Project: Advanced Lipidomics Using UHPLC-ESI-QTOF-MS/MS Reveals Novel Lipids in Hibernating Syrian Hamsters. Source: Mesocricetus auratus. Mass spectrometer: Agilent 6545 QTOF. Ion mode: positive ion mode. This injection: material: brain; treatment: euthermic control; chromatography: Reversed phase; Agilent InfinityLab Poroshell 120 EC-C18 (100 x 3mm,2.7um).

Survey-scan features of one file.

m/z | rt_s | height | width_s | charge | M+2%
1622.109 | 583 | 8.9e2 | 6 | 1 | 56
651.534 | 583 | 7.4e2 | 11 | - | -
784.649 | 583 | 6.8e2 | 8 | - | -
100.112 | 583 | 6.5e2 | 11 | - | -
771.608 | 583 | 6.1e2 | 10 | - | -
443.305 | 584 | 5.0e3 | 15 | 1 | 12
429.289 | 584 | 4.8e3 | 15 | 1 | -
457.321 | 584 | 3.9e3 | 14 | 1 | -
800.660 | 584 | 3.0e3 | 13 | 1 | 20
437.352 | 584 | 2.0e3 | 13 | - | -
916.581 | 584 | 1.4e3 | 17 | - | -
741.599 | 584 | 1.4e3 | 17 | 1 | -
921.497 | 584 | 1.3e3 | 15 | 1 | -
1016.517 | 584 | 1.0e3 | 13 | - | -
877.514 | 584 | 8.7e2 | 13 | - | -
864.625 | 584 | 5.5e2 | 14 | - | -
425.335 | 584 | 5.4e2 | 6 | - | -
823.053 | 584 | 5.4e2 | 5 | - | -
423.337 | 585 | 4.5e3 | 18 | - | -
950.596 | 585 | 2.5e3 | 12 | 1 | -
893.560 | 585 | 1.8e3 | 11 | 1 | -
727.580 | 585 | 8.3e2 | 14 | - | -
221.117 | 585 | 6.9e2 | 93 | - | -
711.537 | 585 | 6.7e2 | 7 | - | -
926.785 | 585 | 6.3e2 | 11 | - | -
1106.469 | 585 | 6.0e2 | 11 | - | -
732.592 | 586 | 2.7e3 | 11 | 1 | -
796.572 | 586 | 2.4e3 | 20 | - | -
739.545 | 586 | 8.8e2 | 23 | - | -
515.347 | 586 | 6.8e2 | 12 | - | -
427.388 | 586 | 6.4e2 | 54 | - | -
598.588 | 587 | 1.6e3 | 9 | 1 | -
1510.083 | 587 | 1.2e3 | 12 | 1 | -
1532.063 | 587 | 6.1e2 | 9 | 1 | -
457.288 | 587 | 5.4e2 | 7 | - | -
371.228 | 588 | 7.6e2 | 5 | - | -
1602.140 | 588 | 6.4e2 | 11 | 1 | -
506.395 | 588 | 6.2e2 | 10 | - | -
941.582 | 588 | 6.1e2 | 8 | - | -
1032.599 | 588 | 5.7e2 | 9 | - | -
848.557 | 589 | 2.0e3 | 11 | 1 | -
813.673 | 589 | 1.2e3 | 11 | - | -
804.491 | 589 | 7.4e2 | 15 | - | -
762.502 | 590 | 5.0e3 | 13 | 1 | -
844.506 | 590 | 1.2e3 | 13 | 1 | -
950.449 | 590 | 7.0e2 | 13 | - | -
754.618 | 590 | 6.9e2 | 14 | - | -
940.579 | 591 | 1.2e3 | 10 | - | -
917.564 | 591 | 1.1e3 | 9 | 1 | -
421.361 | 591 | 6.1e2 | 21 | - | -
126.127 | 591 | 5.7e2 | 15 | - | -
577.520 | 591 | 5.5e2 | 8 | - | -
818.571 | 592 | 4.6e3 | 11 | 1 | -
914.586 | 592 | 2.7e3 | 10 | 1 | -
839.555 | 592 | 1.1e3 | 22 | - | -
250.144 | 592 | 6.7e2 | 89 | - | -
978.539 | 592 | 6.6e2 | 10 | 1 | -
628.357 | 592 | 5.3e2 | 5 | - | -
1020.528 | 593 | 8.2e2 | 12 | - | -
938.508 | 593 | 5.9e2 | 24 | - | -
279.158 | 593 | 5.6e2 | 9 | - | -
874.571 | 594 | 1.0e3 | 10 | 1 | -
568.335 | 594 | 8.9e2 | 13 | - | -
372.324 | 594 | 6.5e2 | 31 | - | -
132.102 | 594 | 5.9e2 | 72 | - | -
876.625 | 594 | 5.4e2 | 8 | - | -
258.181 | 595 | 6.4e2 | 99 | - | -
371.163 | 595 | 6.2e2 | 16 | - | -
400.343 | 595 | 6.1e2 | 13 | - | -
400.292 | 595 | 5.9e2 | 31 | - | -
251.185 | 595 | 5.8e2 | 11 | - | -
745.619 | 595 | 5.5e2 | 9 | - | -
816.665 | 595 | 5.5e2 | 8 | - | -
740.604 | 596 | 8.3e2 | 11 | - | -
230.957 | 596 | 7.1e2 | 16 | - | -
780.595 | 597 | 2.1e3 | 13 | 1 | -
794.506 | 597 | 1.1e3 | 10 | - | -
748.526 | 597 | 8.6e2 | 14 | 1 | -
479.404 | 597 | 6.5e2 | 18 | - | -
143.125 | 597 | 6.4e2 | 30 | - | -
272.258 | 597 | 6.0e2 | 37 | - | -
726.543 | 598 | 3.4e3 | 12 | 1 | 19
772.525 | 598 | 2.1e3 | 12 | - | -
100.112 | 599 | 7.2e2 | 17 | - | -
393.297 | 599 | 6.2e2 | 18 | - | -
252.159 | 599 | 5.7e2 | 16 | - | -
312.363 | 600 | 7.6e2 | 26 | - | -
364.342 | 600 | 7.5e2 | 13 | - | -
164.926 | 600 | 7.2e2 | 11 | - | -
795.509 | 600 | 5.8e2 | 11 | - | -
759.616 | 600 | 5.5e2 | 9 | - | -
595.588 | 601 | 4.6e3 | 21 | 1 | -
148.954 | 601 | 7.4e2 | 15 | - | -
689.524 | 601 | 6.2e2 | 18 | - | -
242.977 | 601 | 6.2e2 | 15 | - | -
172.097 | 601 | 5.3e2 | 6 | - | -
550.628 | 602 | 4.0e3 | 21 | - | -
537.535 | 603 | 1.4e3 | 26 | 1 | -
553.370 | 603 | 1.2e3 | 19 | - | -
976.464 | 604 | 1.4e3 | 12 | 1 | -
